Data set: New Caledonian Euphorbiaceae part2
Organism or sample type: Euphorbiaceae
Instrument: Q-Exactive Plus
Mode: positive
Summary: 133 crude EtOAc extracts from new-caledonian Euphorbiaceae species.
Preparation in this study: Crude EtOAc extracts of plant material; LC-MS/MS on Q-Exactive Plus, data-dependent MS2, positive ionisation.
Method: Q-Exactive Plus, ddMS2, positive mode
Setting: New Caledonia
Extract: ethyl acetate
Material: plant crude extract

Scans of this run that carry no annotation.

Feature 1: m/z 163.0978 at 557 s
-----
54.035;90
81.045;67
82.053;5
95.061;13
97.076;5
113.964;11
121.064;7
121.076;7
122.071;96
123.080;8
136.087;52
140.082;5
146.071;5
163.098;100
-----

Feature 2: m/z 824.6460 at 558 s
-----
109.101;3
171.138;100
172.141;6
311.294;89
312.297;11
-----

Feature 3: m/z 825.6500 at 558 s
-----
171.138;100
172.141;14
311.294;81
312.297;26
-----

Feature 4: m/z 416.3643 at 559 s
-----
57.071;3
71.086;2
135.080;2
150.067;29
151.075;100
152.081;11
163.075;2
164.083;3
177.091;8
191.106;27
192.110;3
205.122;3
416.365;8
-----

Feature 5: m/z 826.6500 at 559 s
-----
71.086;2
89.060;3
95.086;2
109.101;2
171.138;100
172.141;36
173.144;4
311.294;62
312.297;57
313.301;10
-----

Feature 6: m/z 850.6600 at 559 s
-----
71.086;3
83.086;3
95.086;4
109.101;3
171.138;100
172.141;6
311.294;97
312.297;15
-----

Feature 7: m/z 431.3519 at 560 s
-----
57.071;35
69.070;15
71.086;33
81.070;11
83.086;12
85.102;17
95.086;13
151.075;35
165.054;12
165.091;26
167.070;100
193.086;14
207.102;15
311.294;16
-----

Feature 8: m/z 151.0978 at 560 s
-----
67.030;11
68.050;12
69.045;11
82.066;6
83.061;11
84.056;8
109.076;17
110.072;50
110.083;6
111.079;71
124.087;18
134.071;13
135.092;6
151.098;100
-----

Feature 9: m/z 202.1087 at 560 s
-----
68.050;3
79.030;4
93.045;5
95.061;3
119.061;4
120.056;16
121.064;5
134.071;4
161.082;100
162.088;5
175.098;4
179.092;5
202.109;16
-----

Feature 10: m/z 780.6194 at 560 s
-----
57.071;7
171.138;100
172.141;5
311.294;90
312.298;11
-----

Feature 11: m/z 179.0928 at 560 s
-----
56.014;61
68.050;8
95.061;31
97.040;36
97.077;10
110.072;15
112.087;9
122.072;7
136.087;24
137.082;100
138.102;18
161.082;8
162.102;13
179.093;26
-----

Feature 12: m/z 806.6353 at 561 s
-----
57.071;6
171.138;100
172.141;6
311.294;92
312.297;12
-----

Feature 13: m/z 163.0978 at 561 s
-----
54.035;89
81.045;70
82.053;5
95.061;12
97.076;5
113.964;11
121.064;7
121.076;7
122.071;100
123.080;7
136.087;49
140.082;6
146.071;6
163.098;98
-----

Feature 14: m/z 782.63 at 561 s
-----
57.071;9
89.060;2
171.138;100
172.141;36
173.143;4
311.294;62
312.297;58
313.301;10
-----

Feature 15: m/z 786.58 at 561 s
-----
57.071;1
71.086;1
89.060;5
95.086;1
133.086;1
311.294;17
312.297;2
501.304;3
502.304;1
641.460;2
642.463;1
786.577;100
-----

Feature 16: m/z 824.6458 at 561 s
-----
67.055;2
81.070;3
89.060;2
95.086;4
109.101;4
171.138;100
172.141;6
311.294;91
312.298;12
-----

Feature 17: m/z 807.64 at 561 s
-----
57.070;7
95.086;2
109.101;2
171.138;100
172.141;16
311.294;87
312.298;27
-----

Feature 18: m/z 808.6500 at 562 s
-----
57.071;8
67.055;2
81.070;3
95.086;2
109.101;3
171.138;100
172.141;30
173.143;3
311.294;76
312.298;43
313.300;5
-----

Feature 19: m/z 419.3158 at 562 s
-----
57.071;59
71.086;100
85.102;51
89.060;31
133.086;2
149.023;66
150.026;2
312.297;3
-----

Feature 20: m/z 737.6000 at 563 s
-----
57.070;7
171.138;100
172.141;16
311.294;81
312.297;29
-----

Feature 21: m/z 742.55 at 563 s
-----
59.050;1
89.060;4
133.086;1
311.294;22
312.297;3
457.274;3
458.281;1
597.437;2
598.438;2
742.552;100
-----

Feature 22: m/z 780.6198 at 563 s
-----
57.071;6
109.101;2
171.138;100
172.141;6
311.294;88
312.298;11
-----

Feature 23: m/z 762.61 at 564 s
-----
57.071;6
171.138;100
172.141;7
311.294;92
312.298;11
-----

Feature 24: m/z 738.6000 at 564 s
-----
57.070;8
171.138;100
172.141;38
173.144;4
311.294;63
312.298;65
313.301;12
-----

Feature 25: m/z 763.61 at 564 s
-----
57.070;8
67.055;2
83.086;2
95.086;2
101.071;2
171.138;100
172.141;12
311.294;87
312.298;26
-----

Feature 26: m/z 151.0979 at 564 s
-----
67.030;10
68.050;12
69.045;9
82.066;5
83.061;10
84.056;7
109.076;18
110.072;48
110.083;6
111.080;73
124.087;16
134.071;11
135.092;7
151.098;100
-----

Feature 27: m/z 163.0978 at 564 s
-----
54.035;91
81.045;65
82.053;5
95.061;12
97.077;5
113.964;14
121.064;7
121.076;7
122.072;98
123.081;8
136.087;53
140.082;6
146.071;6
163.098;100
-----

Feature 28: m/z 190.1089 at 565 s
-----
66.034;15
67.030;23
80.050;26
107.061;54
108.056;18
110.071;14
122.071;20
133.101;10
148.087;74
149.082;100
150.090;29
163.098;21
173.082;21
190.108;58
-----

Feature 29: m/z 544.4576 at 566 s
-----
57.071;100
67.055;15
71.086;56
81.070;38
85.102;36
95.086;40
109.102;14
127.112;46
137.133;10
155.143;50
156.146;4
355.284;21
356.287;4
383.315;7
-----

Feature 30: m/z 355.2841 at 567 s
-----
57.071;100
58.074;3
67.055;11
69.071;3
71.086;34
81.070;17
83.086;2
85.102;18
95.086;19
109.101;10
127.112;15
137.132;3
155.143;5
-----

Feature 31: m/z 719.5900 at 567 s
-----
57.070;7
171.138;100
172.141;12
311.294;85
312.298;26
313.301;3
-----

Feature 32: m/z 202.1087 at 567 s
-----
68.050;2
79.030;4
93.045;6
95.061;3
119.061;3
120.056;15
121.064;4
134.071;5
145.101;2
161.082;100
162.088;6
175.098;4
179.093;5
202.109;15
-----

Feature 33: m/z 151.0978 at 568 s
-----
67.030;8
68.050;11
69.045;10
83.061;10
84.056;7
97.076;5
109.076;17
110.072;49
111.079;72
122.071;6
124.087;19
134.071;11
135.092;7
151.098;100
-----

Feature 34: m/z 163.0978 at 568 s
-----
54.035;100
81.045;70
82.053;4
95.061;10
97.076;4
113.964;11
121.064;9
121.076;4
122.071;96
123.079;6
136.087;49
140.082;6
146.071;4
163.098;94
-----

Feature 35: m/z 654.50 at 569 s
-----
89.060;2
311.294;15
312.297;2
369.224;2
509.379;1
510.385;1
654.499;100
-----

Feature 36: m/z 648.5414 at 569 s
-----
57.070;8
171.138;100
172.141;15
311.294;85
312.298;30
-----

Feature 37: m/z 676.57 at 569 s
-----
57.071;4
67.055;2
70.066;2
71.086;3
97.102;2
109.101;3
171.138;100
172.141;20
173.144;3
311.294;74
312.298;56
313.301;4
499.312;2
515.609;2
-----

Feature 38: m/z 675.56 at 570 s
-----
57.070;8
171.138;100
172.141;12
311.294;87
312.297;23
-----

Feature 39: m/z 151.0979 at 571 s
-----
67.030;8
68.050;11
69.045;11
82.066;5
83.061;8
84.056;8
95.061;5
109.076;16
110.072;48
111.079;73
124.087;16
134.071;10
135.092;7
151.098;100
-----

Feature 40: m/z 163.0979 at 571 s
-----
54.035;93
63.951;6
81.045;65
95.061;14
97.076;5
113.964;13
121.063;8
121.076;7
122.071;100
123.079;6
136.087;54
140.082;5
146.071;6
163.098;95
-----

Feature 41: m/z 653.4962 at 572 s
-----
89.060;1
311.294;11
369.224;1
509.379;1
653.496;100
-----

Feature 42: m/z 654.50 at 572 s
-----
57.071;2
71.086;2
89.060;11
95.086;3
133.086;2
311.294;65
312.297;9
654.499;100
-----

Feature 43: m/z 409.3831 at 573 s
-----
69.070;15
81.070;61
95.086;100
107.086;18
109.101;39
121.101;23
123.117;27
133.101;10
135.117;26
137.132;85
147.117;13
149.133;19
161.132;11
163.148;10
-----

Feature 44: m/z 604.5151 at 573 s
-----
57.071;5
171.138;93
172.141;5
311.294;100
312.298;12
-----

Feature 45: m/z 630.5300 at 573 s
-----
57.070;5
81.070;2
171.138;96
172.141;2
311.294;100
312.299;10
-----

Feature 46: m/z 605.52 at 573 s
-----
57.071;7
71.086;2
171.138;100
172.141;17
311.294;98
312.298;37
-----

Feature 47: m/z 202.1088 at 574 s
-----
79.030;6
93.045;6
95.061;3
102.092;2
119.061;3
120.056;17
121.064;4
134.071;5
161.082;100
162.088;6
175.098;4
179.093;5
202.109;16
-----

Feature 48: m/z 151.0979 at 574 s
-----
67.030;9
68.050;12
69.045;12
82.066;5
83.061;10
84.056;7
97.076;5
109.076;17
110.072;49
111.079;75
124.087;18
134.071;11
135.092;6
151.098;100
-----

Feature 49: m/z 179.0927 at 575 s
-----
56.014;58
68.050;8
95.061;32
97.040;35
97.076;13
110.072;13
112.087;9
136.087;26
137.082;100
137.106;7
138.102;16
161.082;7
162.102;13
179.093;23
-----

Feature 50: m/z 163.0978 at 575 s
-----
54.035;88
81.045;69
82.053;5
95.061;13
97.076;5
113.964;15
121.064;7
121.076;6
122.071;97
123.079;7
136.087;52
140.082;6
146.071;5
163.098;100
-----

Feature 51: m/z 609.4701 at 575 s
-----
89.060;1
311.294;10
325.199;1
609.469;100
-----

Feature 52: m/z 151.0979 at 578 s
-----
67.030;12
68.033;7
68.050;11
69.045;11
82.066;6
83.061;9
84.056;8
109.076;18
110.072;49
111.079;77
124.087;17
134.071;11
135.092;8
151.098;100
-----

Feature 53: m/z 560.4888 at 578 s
-----
57.071;7
171.138;87
172.142;3
311.294;100
312.297;12
-----

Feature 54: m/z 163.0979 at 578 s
-----
54.035;100
80.037;4
81.045;70
82.053;5
95.061;13
113.964;15
121.064;7
121.076;6
122.071;95
123.079;7
136.087;51
140.082;5
146.071;6
163.098;98
-----

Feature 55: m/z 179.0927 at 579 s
-----
56.014;44
95.061;26
97.040;29
97.076;8
110.072;11
112.087;6
120.056;7
136.087;17
137.082;100
138.086;5
138.102;13
161.082;5
162.102;11
179.093;22
-----

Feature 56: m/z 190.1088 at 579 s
-----
64.045;19
66.034;14
67.030;20
80.050;25
107.061;52
108.056;17
110.071;14
122.072;19
148.087;71
149.082;100
150.090;34
163.098;25
173.082;22
190.108;65
-----

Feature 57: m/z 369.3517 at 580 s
-----
69.070;28
81.070;67
83.086;38
95.086;77
107.086;27
109.101;81
121.101;31
123.117;34
133.101;35
135.117;67
147.117;100
149.133;32
161.132;88
175.148;38
-----

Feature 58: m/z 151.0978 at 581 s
-----
67.030;8
68.050;11
69.045;9
82.066;6
83.061;9
84.056;8
109.076;15
110.072;50
110.083;7
111.079;76
124.087;18
134.071;12
135.092;6
151.098;100
-----

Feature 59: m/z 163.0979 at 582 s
-----
54.035;80
81.045;61
82.053;5
95.061;13
97.076;5
113.964;14
121.064;6
121.076;6
122.071;89
123.079;8
136.087;46
140.082;5
146.071;7
163.098;100
-----

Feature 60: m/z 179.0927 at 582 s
-----
56.014;53
68.050;8
95.061;30
97.040;34
97.076;9
110.072;12
112.087;8
120.056;7
136.087;21
137.082;100
138.102;18
161.082;8
162.102;11
179.093;20
-----

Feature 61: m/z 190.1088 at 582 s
-----
66.034;17
67.030;21
80.050;24
107.061;55
108.056;18
110.071;12
122.071;18
147.067;12
148.087;69
149.082;100
150.090;32
163.098;22
173.082;21
190.108;57
-----

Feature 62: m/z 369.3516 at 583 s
-----
67.055;29
69.070;32
81.070;74
83.086;35
95.086;73
107.086;30
109.101;71
121.101;30
123.117;40
135.117;55
147.117;100
149.133;29
161.132;71
175.148;28
-----

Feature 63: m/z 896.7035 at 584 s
-----
71.086;4
81.070;2
85.102;3
89.060;2
95.086;3
199.169;100
200.173;6
311.294;84
312.298;10
-----

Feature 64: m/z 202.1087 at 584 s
-----
68.050;2
79.030;5
93.045;5
95.061;3
102.092;3
119.060;4
120.056;17
121.064;4
134.071;5
161.082;100
162.089;5
175.098;4
179.092;5
202.108;15
-----

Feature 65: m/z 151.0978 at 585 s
-----
67.030;11
68.033;5
68.050;13
69.045;12
82.066;5
83.061;10
84.056;9
109.076;17
110.072;50
111.079;77
124.087;18
134.071;12
135.092;7
151.098;100
-----

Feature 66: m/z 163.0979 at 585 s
-----
54.035;83
81.045;64
82.053;5
95.061;14
97.076;5
113.964;18
121.064;8
121.076;6
122.071;94
123.080;8
136.087;50
140.082;5
146.071;6
163.098;100
-----

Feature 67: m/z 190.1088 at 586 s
-----
66.034;15
67.030;23
80.050;27
107.061;48
108.055;19
109.076;11
110.071;13
122.071;19
148.087;72
149.082;100
150.090;33
163.097;17
173.082;22
190.108;64
-----

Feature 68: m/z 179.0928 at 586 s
-----
56.014;48
68.050;8
95.061;28
97.040;32
97.076;9
110.072;14
112.087;6
122.071;6
136.087;21
137.082;100
138.102;13
161.082;7
162.102;9
179.093;20
-----

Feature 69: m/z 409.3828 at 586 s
-----
69.070;43
81.070;62
95.086;100
107.086;57
109.101;98
121.101;70
123.117;52
135.117;72
137.132;26
147.117;35
149.132;75
161.133;29
191.179;35
203.180;35
-----

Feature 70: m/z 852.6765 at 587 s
-----
71.086;3
81.070;3
95.086;3
199.169;100
200.172;7
311.294;91
312.297;12
-----

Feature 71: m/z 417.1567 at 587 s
-----
63.968;7
63.972;17
70.959;2
88.969;1
98.097;25
114.941;1
151.076;6
182.154;12
236.010;3
297.278;2
311.293;4
400.128;2
417.157;100
-----

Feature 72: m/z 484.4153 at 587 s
-----
57.070;5
58.029;8
67.055;8
70.066;8
81.070;4
84.081;100
86.061;10
95.086;8
109.101;5
112.112;4
121.101;4
123.117;7
135.117;4
149.132;4
-----

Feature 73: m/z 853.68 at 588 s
-----
71.086;4
81.071;2
85.101;2
89.060;4
95.086;3
171.138;4
199.169;100
200.172;19
311.294;83
312.297;24
313.301;2
-----

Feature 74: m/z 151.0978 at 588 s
-----
67.030;13
68.033;8
68.050;11
69.045;9
83.061;10
84.056;9
95.061;6
109.076;16
110.071;48
111.079;82
124.087;18
134.071;12
135.092;7
151.098;100
-----

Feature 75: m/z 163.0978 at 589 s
-----
54.035;93
72.938;4
81.045;65
82.053;4
95.061;13
97.076;5
113.964;17
121.064;6
121.076;7
122.071;100
136.087;54
140.082;6
146.071;5
163.098;97
-----

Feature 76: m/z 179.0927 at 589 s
-----
56.014;67
68.050;8
95.061;26
97.040;38
97.076;10
110.072;14
112.087;7
136.087;21
137.082;100
137.106;7
138.102;13
161.082;7
162.102;14
179.093;23
-----

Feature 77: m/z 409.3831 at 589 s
-----
69.070;40
81.070;41
93.070;29
95.086;96
105.070;25
107.086;46
109.101;100
121.101;56
123.117;46
135.117;62
137.133;30
149.133;60
161.132;25
191.179;35
-----

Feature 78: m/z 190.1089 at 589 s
-----
66.034;16
67.030;21
80.050;27
107.061;48
108.056;16
110.072;10
111.079;10
122.071;18
148.087;72
149.082;100
150.090;40
163.097;16
173.082;19
190.108;64
-----

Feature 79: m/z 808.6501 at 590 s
-----
57.070;3
71.086;3
81.070;2
85.102;2
89.060;2
95.086;3
199.169;100
200.173;7
255.231;2
311.294;84
312.297;10
-----

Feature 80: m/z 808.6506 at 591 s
-----
57.071;4
71.086;5
81.070;3
85.102;3
89.060;2
95.086;4
171.138;3
199.169;100
200.173;18
311.294;82
312.297;24
-----

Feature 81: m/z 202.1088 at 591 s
-----
79.029;5
93.045;6
95.061;3
102.092;4
114.956;3
119.061;4
120.056;17
121.064;5
134.071;6
161.082;100
162.088;6
175.098;4
179.093;6
202.108;16
-----

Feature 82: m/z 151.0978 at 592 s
-----
67.030;11
68.033;6
68.050;11
69.045;10
82.066;5
83.061;8
84.056;8
109.076;15
110.072;45
111.079;71
124.087;16
134.071;11
135.092;6
151.098;100
-----

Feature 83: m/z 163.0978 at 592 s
-----
54.035;99
80.037;4
81.045;65
95.061;11
97.076;5
113.964;15
121.064;8
121.076;6
122.071;100
123.080;7
136.087;51
140.082;6
146.071;5
163.098;94
-----

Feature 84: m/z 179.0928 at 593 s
-----
56.014;56
68.050;8
95.061;30
97.040;34
97.076;10
110.072;13
112.087;6
120.056;6
136.087;19
137.082;100
138.102;15
161.082;6
162.102;12
179.093;21
-----

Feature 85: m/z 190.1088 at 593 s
-----
66.034;15
67.030;23
80.050;27
107.061;53
108.056;17
109.077;12
110.072;16
122.071;18
148.087;69
149.082;100
150.089;37
163.098;22
173.082;20
190.108;70
-----

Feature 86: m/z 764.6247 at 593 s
-----
57.071;3
71.086;4
81.070;2
85.102;2
95.086;2
101.071;2
199.169;100
200.173;7
227.200;2
255.232;3
311.294;88
312.298;10
-----

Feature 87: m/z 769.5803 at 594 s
-----
89.060;1
311.294;1
485.311;2
486.313;1
597.436;2
769.579;100
-----

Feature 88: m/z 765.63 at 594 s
-----
57.070;4
71.086;3
81.070;2
85.102;2
89.060;2
95.086;3
101.071;2
199.169;100
200.173;17
311.294;81
312.297;28
-----

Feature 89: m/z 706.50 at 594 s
-----
57.071;5
383.140;12
439.203;52
440.208;7
495.265;100
496.269;16
551.327;11
706.509;9
-----

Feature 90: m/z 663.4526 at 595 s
-----
57.071;15
327.077;9
383.140;42
384.144;5
439.203;100
440.206;14
495.265;97
496.269;19
551.328;3
-----

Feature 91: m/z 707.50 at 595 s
-----
57.071;7
327.076;3
383.140;16
384.143;5
439.203;57
440.207;22
495.265;100
496.269;50
497.273;5
551.328;11
552.331;6
-----
